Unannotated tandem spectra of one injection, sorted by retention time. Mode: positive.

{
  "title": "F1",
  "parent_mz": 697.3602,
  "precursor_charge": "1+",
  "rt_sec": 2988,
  "mz_values": [305.3055, 323.3098, 339.9966, 641.5484, 679.5096, 680.3622],
  "intensity_values": [159, 999, 232, 46, 105, 764]
}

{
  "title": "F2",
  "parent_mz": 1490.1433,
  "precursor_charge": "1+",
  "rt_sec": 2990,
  "mz_values": [718.6155, 720.7300, 732.7052, 744.6221, 745.7147, 746.6446, 758.7003, 760.6047, 770.6469, 772.6335, 786.6942, 927.8052, 1431.1851],
  "intensity_values": [244, 141, 149, 635, 53, 999, 266, 170, 123, 442, 45, 96, 71]
}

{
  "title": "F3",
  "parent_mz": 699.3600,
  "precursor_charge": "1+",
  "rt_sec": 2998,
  "mz_values": [305.3567, 306.3508, 307.3735, 323.2939, 324.2829, 325.2884, 339.9934, 340.9839, 341.9566, 681.6321, 682.3470],
  "intensity_values": [138, 63, 63, 731, 297, 391, 90, 97, 145, 128, 999]
}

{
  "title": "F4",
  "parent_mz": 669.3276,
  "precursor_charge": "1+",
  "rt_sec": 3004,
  "mz_values": [277.2540, 295.2386, 313.2205, 339.7711, 387.3742, 529.4056, 557.4628, 612.4252, 613.4455, 650.7365, 652.0524],
  "intensity_values": [71, 623, 44, 256, 76, 58, 93, 75, 490, 65, 999]
}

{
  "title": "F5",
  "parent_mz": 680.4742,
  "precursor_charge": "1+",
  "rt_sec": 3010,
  "mz_values": [184.0322, 185.0932, 311.2694, 323.3946, 369.3951, 500.5472, 537.5367, 538.7008, 539.6072, 568.4853, 623.4312, 624.3962, 662.5588, 663.4717],
  "intensity_values": [185, 48, 739, 149, 106, 47, 99, 62, 147, 84, 144, 999, 260, 263]
}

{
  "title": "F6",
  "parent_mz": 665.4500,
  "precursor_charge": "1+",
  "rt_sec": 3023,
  "mz_values": [440.2028, 441.2057, 495.2617, 496.2651, 497.2681, 551.3232, 552.3281, 553.3308, 608.3899, 609.3925],
  "intensity_values": [69, 62, 40, 217, 315, 46, 441, 999, 44, 200]
}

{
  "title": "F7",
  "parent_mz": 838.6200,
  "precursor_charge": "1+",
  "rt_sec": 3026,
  "mz_values": [184.0140, 184.9260, 653.6028, 778.6697, 779.5950],
  "intensity_values": [999, 47, 939, 106, 50]
}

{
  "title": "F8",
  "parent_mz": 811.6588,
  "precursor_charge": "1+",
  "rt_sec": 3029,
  "mz_values": [184.0279, 184.9900, 627.5711, 628.6003, 656.5933, 751.5687, 752.5916, 793.7050],
  "intensity_values": [999, 45, 52, 83, 42, 321, 515, 201]
}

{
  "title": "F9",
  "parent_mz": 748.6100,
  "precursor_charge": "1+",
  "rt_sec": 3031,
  "mz_values": [184.0282, 184.9929, 186.0199, 364.2660, 605.6036, 606.5892, 607.5839],
  "intensity_values": [999, 243, 92, 108, 45, 67, 543]
}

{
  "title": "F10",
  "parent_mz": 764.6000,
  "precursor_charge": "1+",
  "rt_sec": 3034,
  "mz_values": [184.0719, 185.0755, 186.0762],
  "intensity_values": [999, 245, 103]
}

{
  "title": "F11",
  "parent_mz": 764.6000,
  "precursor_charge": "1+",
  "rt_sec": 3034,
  "mz_values": [184.0109, 184.9951, 186.0016, 378.2589, 623.5088],
  "intensity_values": [999, 294, 116, 46, 62]
}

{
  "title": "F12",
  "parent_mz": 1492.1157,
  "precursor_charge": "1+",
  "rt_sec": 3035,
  "mz_values": [605.6891, 720.6885, 732.5887, 745.7240, 746.6462, 747.7457, 758.7133, 760.6119, 772.7722, 774.7081, 788.8098, 789.6198, 972.7224, 1433.1720],
  "intensity_values": [150, 78, 414, 76, 999, 86, 65, 622, 129, 100, 91, 69, 64, 72]
}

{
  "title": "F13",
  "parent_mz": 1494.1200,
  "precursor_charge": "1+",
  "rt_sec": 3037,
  "mz_values": [706.5952, 720.6040, 732.5731, 733.5869, 734.6719, 746.7020, 747.6370, 748.6661, 760.5828, 761.6060, 762.6835, 774.7188, 788.6546, 1435.2513],
  "intensity_values": [320, 134, 391, 164, 759, 288, 330, 307, 999, 208, 439, 177, 473, 143]
}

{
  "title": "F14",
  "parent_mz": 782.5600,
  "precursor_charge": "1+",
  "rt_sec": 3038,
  "mz_values": [183.9888, 599.5058, 613.5465, 627.5641, 639.5795, 640.6251, 641.6013, 722.7648, 723.5244],
  "intensity_values": [853, 137, 57, 138, 70, 172, 999, 42, 859]
}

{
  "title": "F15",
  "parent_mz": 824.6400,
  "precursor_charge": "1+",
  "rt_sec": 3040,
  "mz_values": [184.0145, 185.0060, 682.6652, 683.6293],
  "intensity_values": [999, 119, 60, 402]
}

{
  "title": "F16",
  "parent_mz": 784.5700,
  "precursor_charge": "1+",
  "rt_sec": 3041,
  "mz_values": [183.9922, 184.9061, 601.5341, 629.5779, 643.5869, 724.5374, 725.5385],
  "intensity_values": [999, 43, 45, 65, 365, 157, 347]
}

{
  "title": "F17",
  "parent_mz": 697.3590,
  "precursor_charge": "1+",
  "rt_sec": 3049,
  "mz_values": [305.2938, 323.3049, 340.0011, 679.1487, 680.2844],
  "intensity_values": [193, 999, 261, 46, 920]
}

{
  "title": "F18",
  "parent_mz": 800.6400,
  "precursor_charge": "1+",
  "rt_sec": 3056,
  "mz_values": [184.0417, 185.0304, 186.0330, 659.6052, 757.5792],
  "intensity_values": [999, 174, 45, 49, 162]
}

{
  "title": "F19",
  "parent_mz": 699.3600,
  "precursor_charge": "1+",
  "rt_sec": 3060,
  "mz_values": [305.3251, 306.3449, 323.3192, 324.3736, 325.3349, 339.9458, 341.1261, 341.9936, 681.1522, 682.2863],
  "intensity_values": [63, 52, 627, 179, 371, 120, 88, 118, 104, 999]
}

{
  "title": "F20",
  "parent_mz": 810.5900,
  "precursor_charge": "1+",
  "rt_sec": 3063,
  "mz_values": [184.0472, 625.5745, 627.5797, 655.6265, 669.6382, 750.6208, 751.5822, 752.6128],
  "intensity_values": [776, 97, 159, 58, 91, 82, 999, 43]
}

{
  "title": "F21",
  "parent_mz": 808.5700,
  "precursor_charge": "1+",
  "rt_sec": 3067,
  "mz_values": [184.0331, 184.8848, 625.5920, 628.6585, 639.6906, 646.6570, 667.6378, 748.8308, 749.5834, 790.6633],
  "intensity_values": [999, 45, 89, 222, 91, 108, 219, 41, 470, 117]
}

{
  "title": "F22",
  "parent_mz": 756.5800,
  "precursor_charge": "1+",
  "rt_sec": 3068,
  "mz_values": [184.0366, 363.2871, 364.2782, 365.2678, 366.2517, 392.2871, 393.2983, 394.2978, 615.6105, 697.5249, 738.6229],
  "intensity_values": [88, 177, 383, 288, 51, 641, 999, 586, 276, 152, 361]
}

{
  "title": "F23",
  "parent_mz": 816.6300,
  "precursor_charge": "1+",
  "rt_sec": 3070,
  "mz_values": [184.0175, 185.0211, 186.0005, 631.5944, 757.5687],
  "intensity_values": [999, 183, 54, 173, 114]
}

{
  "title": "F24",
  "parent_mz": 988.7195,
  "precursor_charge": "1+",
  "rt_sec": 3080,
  "mz_values": [545.4254, 644.7770, 646.8165, 664.6797, 681.6379, 689.7148, 717.0051, 770.9191, 821.6929, 826.8803, 866.6156, 929.5450, 970.7357, 972.0864],
  "intensity_values": [111, 105, 286, 115, 118, 240, 155, 102, 127, 112, 108, 121, 999, 112]
}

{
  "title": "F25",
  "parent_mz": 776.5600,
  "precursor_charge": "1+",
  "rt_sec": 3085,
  "mz_values": [184.0278, 385.2849, 390.2974, 392.2787, 392.9012, 591.5883, 635.6080, 733.5530, 758.5762],
  "intensity_values": [246, 372, 81, 999, 41, 59, 72, 116, 156]
}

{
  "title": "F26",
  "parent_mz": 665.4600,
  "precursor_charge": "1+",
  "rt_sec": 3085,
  "mz_values": [184.0717, 327.2265, 328.2296, 440.2026, 441.2051, 495.2621, 496.2651, 497.2680, 551.3232, 552.3276, 553.3305, 608.3886, 609.3920, 665.4537],
  "intensity_values": [83, 93, 50, 141, 117, 138, 751, 999, 46, 385, 869, 72, 412, 117]
}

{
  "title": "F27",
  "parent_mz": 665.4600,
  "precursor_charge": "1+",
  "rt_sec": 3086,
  "mz_values": [552.3734, 553.3663, 608.4777, 609.4156],
  "intensity_values": [52, 122, 225, 999]
}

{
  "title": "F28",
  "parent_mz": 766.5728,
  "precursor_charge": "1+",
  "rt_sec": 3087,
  "mz_values": [184.0148, 361.2555, 378.2479, 406.3085, 625.5441, 707.5225, 748.5810],
  "intensity_values": [285, 227, 89, 999, 732, 94, 152]
}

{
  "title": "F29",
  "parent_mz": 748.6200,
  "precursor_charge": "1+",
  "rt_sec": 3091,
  "mz_values": [184.0209, 185.0034, 185.9934, 364.2619, 385.2430, 605.5723, 606.6186, 607.5698, 730.5428],
  "intensity_values": [999, 248, 81, 276, 111, 67, 108, 745, 62]
}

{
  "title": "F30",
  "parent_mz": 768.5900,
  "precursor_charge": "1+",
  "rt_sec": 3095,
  "mz_values": [184.0355, 627.5515, 709.5685, 725.5446],
  "intensity_values": [155, 999, 103, 60]
}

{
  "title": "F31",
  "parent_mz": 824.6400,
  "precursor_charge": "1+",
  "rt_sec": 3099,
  "mz_values": [183.9999, 185.0024, 682.6132, 683.6036, 765.5637],
  "intensity_values": [999, 102, 42, 301, 52]
}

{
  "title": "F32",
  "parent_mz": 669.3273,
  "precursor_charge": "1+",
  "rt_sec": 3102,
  "mz_values": [277.2752, 295.2619, 311.3078, 339.9857, 473.4338, 544.6367, 545.5172, 557.4335, 595.5742, 612.5511, 613.4832, 650.8085, 651.7210, 652.3837],
  "intensity_values": [96, 999, 50, 318, 45, 49, 66, 63, 77, 96, 747, 427, 899, 907]
}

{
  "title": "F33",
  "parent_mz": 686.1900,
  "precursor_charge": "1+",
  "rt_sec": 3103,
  "mz_values": [340.9810, 341.9932, 342.9763, 355.0449, 356.0184, 357.0294, 429.0705, 430.0845, 431.0695],
  "intensity_values": [87, 48, 96, 106, 63, 146, 436, 352, 999]
}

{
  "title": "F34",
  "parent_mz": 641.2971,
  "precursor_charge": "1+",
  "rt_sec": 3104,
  "mz_values": [267.1893, 339.9570, 355.3003, 584.4254, 585.4125, 622.6543, 624.1254],
  "intensity_values": [508, 192, 68, 135, 216, 178, 999]
}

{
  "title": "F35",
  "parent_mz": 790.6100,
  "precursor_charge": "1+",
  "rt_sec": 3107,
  "mz_values": [184.0139, 185.0059, 186.0177, 605.5776, 649.5336],
  "intensity_values": [999, 225, 68, 410, 129]
}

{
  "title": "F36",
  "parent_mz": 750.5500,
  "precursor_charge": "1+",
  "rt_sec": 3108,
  "mz_values": [183.9894, 359.2290, 361.2332, 364.2328, 365.2045, 387.2458, 390.2446, 392.2758, 609.5474, 707.5269, 732.5468],
  "intensity_values": [97, 114, 150, 999, 69, 435, 602, 406, 195, 53, 303]
}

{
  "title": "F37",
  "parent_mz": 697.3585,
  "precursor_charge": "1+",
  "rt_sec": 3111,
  "mz_values": [305.3426, 323.2772, 340.0043, 641.5366, 680.3118],
  "intensity_values": [121, 999, 239, 79, 853]
}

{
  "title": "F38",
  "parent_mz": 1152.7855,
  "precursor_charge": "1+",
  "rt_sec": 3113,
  "mz_values": [648.6366, 666.6699, 828.7231, 990.6967],
  "intensity_values": [178, 999, 150, 282]
}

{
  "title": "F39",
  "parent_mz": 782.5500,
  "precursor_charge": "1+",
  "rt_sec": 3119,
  "mz_values": [184.0040, 389.2747, 390.3000, 391.3084, 392.2883, 393.2894, 394.2852, 599.5212, 602.6331, 620.5935, 627.5610, 641.6105, 723.5028, 764.6101],
  "intensity_values": [580, 109, 199, 151, 349, 539, 276, 145, 100, 54, 93, 533, 999, 185]
}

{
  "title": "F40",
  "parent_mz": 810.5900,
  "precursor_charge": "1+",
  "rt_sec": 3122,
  "mz_values": [183.9966, 625.5482, 627.5539, 648.6507, 655.6176, 669.5925, 750.6127, 751.5356],
  "intensity_values": [913, 127, 179, 53, 92, 201, 139, 999]
}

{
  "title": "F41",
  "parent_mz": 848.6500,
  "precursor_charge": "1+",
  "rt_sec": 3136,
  "mz_values": [184.0217, 184.8701, 580.4844, 663.6873, 707.6483, 788.6351, 789.6185],
  "intensity_values": [999, 47, 45, 51, 832, 144, 68]
}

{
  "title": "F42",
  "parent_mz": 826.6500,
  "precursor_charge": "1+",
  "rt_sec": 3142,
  "mz_values": [184.0240, 185.0034, 186.0242, 627.5714, 685.6295, 766.6072, 767.5669, 783.6031],
  "intensity_values": [999, 202, 41, 208, 43, 41, 63, 49]
}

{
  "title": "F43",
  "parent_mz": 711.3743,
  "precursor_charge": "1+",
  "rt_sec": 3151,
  "mz_values": [319.3237, 337.3256, 340.0028, 655.5578, 694.2764],
  "intensity_values": [207, 999, 199, 61, 742]
}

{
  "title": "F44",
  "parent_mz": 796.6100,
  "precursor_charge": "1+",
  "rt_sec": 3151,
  "mz_values": [184.0202, 655.6044, 736.5909, 737.5869],
  "intensity_values": [999, 900, 304, 380]
}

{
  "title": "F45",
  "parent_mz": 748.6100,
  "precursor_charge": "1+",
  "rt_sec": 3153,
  "mz_values": [184.0276, 185.0031, 186.0000, 364.2258, 385.2551, 607.5539],
  "intensity_values": [999, 200, 77, 152, 63, 86]
}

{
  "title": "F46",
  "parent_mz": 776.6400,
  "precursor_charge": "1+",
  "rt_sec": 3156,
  "mz_values": [183.9957, 185.0018, 185.9997, 385.2530, 392.2773, 733.5447, 758.5848],
  "intensity_values": [999, 206, 90, 132, 368, 95, 76]
}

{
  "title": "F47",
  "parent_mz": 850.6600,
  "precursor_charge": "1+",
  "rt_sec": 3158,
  "mz_values": [184.0155, 184.9755, 651.5645, 709.6495],
  "intensity_values": [999, 160, 49, 168]
}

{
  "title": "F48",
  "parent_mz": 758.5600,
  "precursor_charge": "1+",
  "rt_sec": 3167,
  "mz_values": [184.0099, 368.3282, 390.2931, 391.3098, 392.2980, 418.4056, 419.3389, 420.3003, 596.6313, 617.6255, 740.6024],
  "intensity_values": [999, 41, 116, 176, 107, 45, 76, 54, 167, 100, 83]
}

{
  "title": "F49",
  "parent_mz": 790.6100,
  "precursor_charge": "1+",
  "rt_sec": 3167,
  "mz_values": [184.0246, 185.0069, 186.0144, 605.5853, 649.5589],
  "intensity_values": [445, 105, 44, 999, 130]
}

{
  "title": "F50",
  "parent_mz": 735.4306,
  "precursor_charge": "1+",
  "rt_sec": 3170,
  "mz_values": [184.0718, 185.0752, 186.0761, 294.3131],
  "intensity_values": [999, 235, 110, 51]
}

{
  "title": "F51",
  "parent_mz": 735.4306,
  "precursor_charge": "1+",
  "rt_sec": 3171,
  "mz_values": [183.9877, 185.0064, 185.9897, 321.9501, 322.9525, 361.3291, 362.3438, 379.3596, 380.3449, 589.5971, 611.6050, 612.5693, 719.2804],
  "intensity_values": [783, 193, 65, 233, 87, 107, 332, 338, 999, 40, 67, 70, 690]
}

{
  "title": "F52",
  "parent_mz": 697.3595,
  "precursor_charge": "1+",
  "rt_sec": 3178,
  "mz_values": [305.3061, 323.2878, 339.9809, 641.4805, 679.4634, 680.3238],
  "intensity_values": [163, 999, 242, 168, 129, 813]
}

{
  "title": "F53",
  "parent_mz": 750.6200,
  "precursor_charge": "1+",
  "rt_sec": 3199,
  "mz_values": [184.0718, 185.0753, 186.0761],
  "intensity_values": [999, 261, 104]
}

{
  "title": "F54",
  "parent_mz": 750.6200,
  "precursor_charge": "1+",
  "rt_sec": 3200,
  "mz_values": [184.0040, 184.9970, 186.0139, 364.2384, 387.2607, 390.2501, 392.2520, 732.5303],
  "intensity_values": [999, 297, 120, 290, 123, 165, 89, 98]
}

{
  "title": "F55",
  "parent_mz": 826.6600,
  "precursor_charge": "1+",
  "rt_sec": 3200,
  "mz_values": [184.0088, 184.9536, 627.5905, 685.6495, 783.6708, 808.6675],
  "intensity_values": [999, 99, 402, 95, 42, 150]
}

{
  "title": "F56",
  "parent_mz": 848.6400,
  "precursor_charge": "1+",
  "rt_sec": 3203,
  "mz_values": [184.0318, 552.4553, 663.6464, 707.6259, 788.5995, 789.6158],
  "intensity_values": [999, 58, 56, 179, 76, 116]
}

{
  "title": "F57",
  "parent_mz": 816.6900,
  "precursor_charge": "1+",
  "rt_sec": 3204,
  "mz_values": [184.0720, 185.0756, 186.0762],
  "intensity_values": [999, 168, 109]
}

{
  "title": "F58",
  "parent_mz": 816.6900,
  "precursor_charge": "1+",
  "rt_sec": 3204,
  "mz_values": [184.0156, 184.9854, 186.0119, 797.7431, 798.7221],
  "intensity_values": [999, 246, 125, 112, 175]
}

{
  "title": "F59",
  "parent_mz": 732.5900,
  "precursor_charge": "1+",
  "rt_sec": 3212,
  "mz_values": [184.0432, 339.2674, 340.2639, 341.2751, 365.2480, 392.2721, 393.2927, 394.2820, 591.5812, 714.6063],
  "intensity_values": [625, 134, 221, 126, 41, 602, 999, 617, 856, 316]
}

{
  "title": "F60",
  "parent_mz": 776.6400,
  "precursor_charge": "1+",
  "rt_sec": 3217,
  "mz_values": [184.0473, 185.0184, 186.0288, 385.2972, 392.2997, 652.6646],
  "intensity_values": [999, 273, 104, 49, 135, 174]
}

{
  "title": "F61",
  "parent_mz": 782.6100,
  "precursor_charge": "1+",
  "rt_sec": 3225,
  "mz_values": [146.9807, 184.0721, 252.2668, 264.2668, 265.2701, 282.2773, 393.3330, 602.5825, 604.5985],
  "intensity_values": [67, 848, 195, 999, 80, 86, 43, 80, 44]
}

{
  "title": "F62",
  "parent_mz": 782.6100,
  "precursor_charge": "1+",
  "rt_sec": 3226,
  "mz_values": [184.0429, 362.2924, 390.2997, 420.3678, 421.3488, 422.3631, 446.3715, 590.6349, 602.6493, 604.6548, 620.6226, 641.6358, 723.5582, 764.6396],
  "intensity_values": [88, 57, 87, 182, 285, 155, 67, 53, 999, 105, 429, 156, 163, 111]
}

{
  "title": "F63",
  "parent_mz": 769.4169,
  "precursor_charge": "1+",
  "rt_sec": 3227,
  "mz_values": [183.9934, 184.9492, 392.2728, 393.3332, 395.3624, 627.5712, 628.5463, 709.5366, 710.5598, 752.3436],
  "intensity_values": [424, 42, 51, 46, 493, 104, 870, 236, 150, 999]
}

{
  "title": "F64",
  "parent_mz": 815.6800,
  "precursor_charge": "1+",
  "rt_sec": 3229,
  "mz_values": [184.0298, 185.0196, 186.0301, 797.7448],
  "intensity_values": [999, 279, 87, 267]
}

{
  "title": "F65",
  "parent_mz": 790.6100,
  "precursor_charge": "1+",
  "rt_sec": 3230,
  "mz_values": [184.0198, 184.9979, 186.0197, 605.5574, 649.5369],
  "intensity_values": [999, 229, 78, 900, 213]
}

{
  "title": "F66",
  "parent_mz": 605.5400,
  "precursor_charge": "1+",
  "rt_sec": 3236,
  "mz_values": [135.0576, 137.0496, 151.0698, 247.2048, 249.2306, 265.2158, 266.2148, 267.2219, 321.2657, 340.3836, 341.2560, 531.5349, 549.5570, 587.5936],
  "intensity_values": [62, 50, 62, 193, 75, 999, 194, 360, 182, 73, 84, 190, 109, 150]
}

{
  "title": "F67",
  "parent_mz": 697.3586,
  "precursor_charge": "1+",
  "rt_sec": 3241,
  "mz_values": [305.2923, 323.3042, 340.0044, 641.5116, 679.6599, 680.3693],
  "intensity_values": [172, 999, 248, 69, 180, 731]
}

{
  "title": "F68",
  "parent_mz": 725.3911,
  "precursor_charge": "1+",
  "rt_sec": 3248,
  "mz_values": [333.3231, 339.9880, 351.3390, 361.2640, 362.2735, 364.2513, 365.2655, 666.5438, 707.6917, 708.3842],
  "intensity_values": [246, 181, 999, 70, 94, 353, 267, 72, 187, 520]
}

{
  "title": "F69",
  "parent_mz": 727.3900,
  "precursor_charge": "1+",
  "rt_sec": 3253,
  "mz_values": [333.3115, 334.3978, 335.3334, 340.0406, 340.9718, 342.0152, 351.3187, 352.3486, 353.3618, 364.3040, 365.3103, 586.4680, 668.4893, 710.2440],
  "intensity_values": [174, 54, 87, 80, 62, 85, 711, 283, 366, 98, 95, 65, 94, 999]
}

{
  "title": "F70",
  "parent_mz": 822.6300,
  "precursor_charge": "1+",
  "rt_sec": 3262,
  "mz_values": [184.0094, 681.5994, 763.5919, 764.5512, 779.5963, 780.5922],
  "intensity_values": [999, 828, 376, 40, 300, 48]
}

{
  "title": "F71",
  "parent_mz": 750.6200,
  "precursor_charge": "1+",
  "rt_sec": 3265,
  "mz_values": [124.9990, 184.0720, 185.0756, 186.0763],
  "intensity_values": [42, 999, 252, 104]
}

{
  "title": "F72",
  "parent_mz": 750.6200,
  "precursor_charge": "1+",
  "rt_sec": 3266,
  "mz_values": [184.0220, 185.0090, 186.0096, 361.2366, 364.2313, 387.2576, 390.2552, 392.2535, 609.5287, 626.5682, 732.5554],
  "intensity_values": [999, 279, 124, 63, 396, 178, 247, 100, 58, 142, 121]
}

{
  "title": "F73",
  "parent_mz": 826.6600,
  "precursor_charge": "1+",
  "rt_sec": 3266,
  "mz_values": [184.0141, 185.0094, 627.5599, 685.6407, 767.5585, 808.6908],
  "intensity_values": [999, 71, 483, 423, 42, 96]
}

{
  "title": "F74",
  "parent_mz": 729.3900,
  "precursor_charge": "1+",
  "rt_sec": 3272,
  "mz_values": [335.4058, 340.4028, 342.0613, 352.3205, 353.3409, 355.4207, 364.2802, 390.3328, 391.2878, 392.2730, 393.3016, 670.5515, 711.5691, 712.3693],
  "intensity_values": [182, 172, 171, 575, 777, 140, 67, 637, 623, 484, 425, 108, 553, 999]
}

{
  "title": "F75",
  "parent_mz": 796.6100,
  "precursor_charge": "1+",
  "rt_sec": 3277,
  "mz_values": [183.9911, 184.9902, 613.5908, 655.5776, 736.5568, 737.5684, 753.5400],
  "intensity_values": [999, 47, 42, 757, 95, 876, 113]
}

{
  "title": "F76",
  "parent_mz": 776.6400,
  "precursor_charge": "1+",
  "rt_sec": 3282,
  "mz_values": [184.0384, 185.0240, 186.0021, 385.2576, 390.2704, 392.2759, 591.5819, 633.6448, 634.6382, 635.6256, 652.6971, 733.6223, 758.5885],
  "intensity_values": [999, 253, 86, 230, 118, 645, 86, 43, 63, 549, 93, 48, 114]
}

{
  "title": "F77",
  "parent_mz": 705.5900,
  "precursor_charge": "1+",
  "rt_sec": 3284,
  "mz_values": [184.0308, 184.9913, 392.2751, 393.2914, 564.5820, 687.6068],
  "intensity_values": [999, 53, 103, 127, 42, 118]
}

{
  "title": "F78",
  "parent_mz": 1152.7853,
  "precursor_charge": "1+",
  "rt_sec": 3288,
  "mz_values": [630.7109, 648.7252, 666.6124, 972.7986, 1134.7963],
  "intensity_values": [44, 248, 75, 128, 999]
}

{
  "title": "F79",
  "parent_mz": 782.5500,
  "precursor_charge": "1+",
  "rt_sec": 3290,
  "mz_values": [183.9919, 363.2728, 390.2792, 391.3058, 392.2665, 393.2739, 420.3070, 421.3054, 599.5174, 602.5914, 620.6105, 641.5809, 723.5015, 764.6100],
  "intensity_values": [479, 79, 77, 298, 834, 87, 307, 125, 177, 266, 121, 999, 988, 210]
}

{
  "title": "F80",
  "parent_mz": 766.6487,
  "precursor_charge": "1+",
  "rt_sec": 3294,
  "mz_values": [184.0721, 252.2669, 264.2669, 282.2773, 588.6043],
  "intensity_values": [537, 118, 999, 111, 44]
}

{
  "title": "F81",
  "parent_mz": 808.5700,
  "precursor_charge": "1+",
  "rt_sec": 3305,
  "mz_values": [184.0218, 392.3036, 417.3403, 418.3126, 420.3446, 421.3314, 422.3167, 446.3427, 625.5652, 628.6609, 646.6558, 667.6319, 749.5523, 790.6412],
  "intensity_values": [440, 999, 498, 66, 95, 140, 78, 319, 69, 500, 202, 719, 351, 251]
}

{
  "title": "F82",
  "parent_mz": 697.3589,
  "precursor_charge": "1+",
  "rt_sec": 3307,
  "mz_values": [305.2657, 323.2701, 339.9697, 641.4686, 678.7358, 680.1879],
  "intensity_values": [176, 970, 252, 120, 50, 999]
}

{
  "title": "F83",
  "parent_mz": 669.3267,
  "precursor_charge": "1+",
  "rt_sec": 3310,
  "mz_values": [277.1295, 283.2900, 295.2523, 311.2943, 339.9698, 545.6309, 557.5281, 612.5406, 613.5178, 633.8596, 650.6826, 651.6884, 652.3251],
  "intensity_values": [75, 53, 766, 75, 216, 48, 59, 122, 884, 54, 799, 795, 999]
}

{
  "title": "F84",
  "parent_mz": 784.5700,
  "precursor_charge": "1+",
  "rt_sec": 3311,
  "mz_values": [184.0315, 391.3220, 392.3033, 393.3029, 394.3120, 420.3179, 421.3220, 422.3095, 604.6381, 622.6257, 643.6337, 724.5410, 725.5365, 766.6780],
  "intensity_values": [999, 60, 298, 358, 141, 154, 255, 166, 139, 171, 495, 181, 357, 744]
}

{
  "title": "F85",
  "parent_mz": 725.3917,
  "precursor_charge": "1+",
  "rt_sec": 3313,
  "mz_values": [333.3198, 339.9714, 351.3389, 364.2667, 365.3176, 708.2916],
  "intensity_values": [253, 201, 999, 42, 44, 605]
}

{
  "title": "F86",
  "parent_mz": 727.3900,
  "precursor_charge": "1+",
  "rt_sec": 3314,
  "mz_values": [333.3249, 334.3615, 335.3417, 340.0699, 341.0391, 342.1375, 351.3621, 352.3357, 353.3334, 364.2568, 365.1954, 668.4880, 709.6797, 710.3825],
  "intensity_values": [249, 93, 132, 135, 85, 92, 926, 344, 484, 147, 109, 92, 257, 999]
}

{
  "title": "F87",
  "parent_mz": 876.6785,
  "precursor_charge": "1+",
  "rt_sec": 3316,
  "mz_values": [183.9980, 577.5333, 592.4456, 603.6685, 691.7734, 735.6672, 745.7419, 817.7025, 859.7458],
  "intensity_values": [980, 168, 48, 62, 85, 999, 92, 41, 43]
}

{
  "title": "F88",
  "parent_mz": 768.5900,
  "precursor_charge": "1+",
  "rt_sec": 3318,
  "mz_values": [184.0088, 264.2245, 265.2238, 587.6318, 588.6325, 605.6603, 627.5562, 709.5398],
  "intensity_values": [327, 73, 56, 160, 83, 45, 999, 165]
}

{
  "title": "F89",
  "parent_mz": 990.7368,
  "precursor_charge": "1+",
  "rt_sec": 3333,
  "mz_values": [430.2835, 605.7670, 622.7516, 630.7614, 648.6703, 665.6749, 666.7808, 738.3784, 810.7993, 828.8250, 905.5553, 928.8819, 972.8054, 973.8418],
  "intensity_values": [100, 133, 125, 91, 725, 239, 659, 122, 242, 262, 106, 489, 999, 383]
}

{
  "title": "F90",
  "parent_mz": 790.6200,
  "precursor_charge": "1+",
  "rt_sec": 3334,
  "mz_values": [183.9902, 184.9516, 605.5337, 649.5146],
  "intensity_values": [999, 119, 200, 77]
}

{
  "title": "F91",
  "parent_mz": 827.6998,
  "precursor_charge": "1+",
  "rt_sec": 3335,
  "mz_values": [184.0311, 184.9520, 628.5845, 686.6489, 809.7316],
  "intensity_values": [999, 63, 85, 248, 172]
}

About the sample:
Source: Homo sapiens
Instrument: LTQ Orbitrap Velos
Preparation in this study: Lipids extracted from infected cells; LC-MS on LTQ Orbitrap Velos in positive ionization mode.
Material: cells
Method: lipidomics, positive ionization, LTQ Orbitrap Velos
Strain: 2B4
Dose: MOI 5
Time: 60 h post-infection
Treatment: icSARS-CoV infection
Project: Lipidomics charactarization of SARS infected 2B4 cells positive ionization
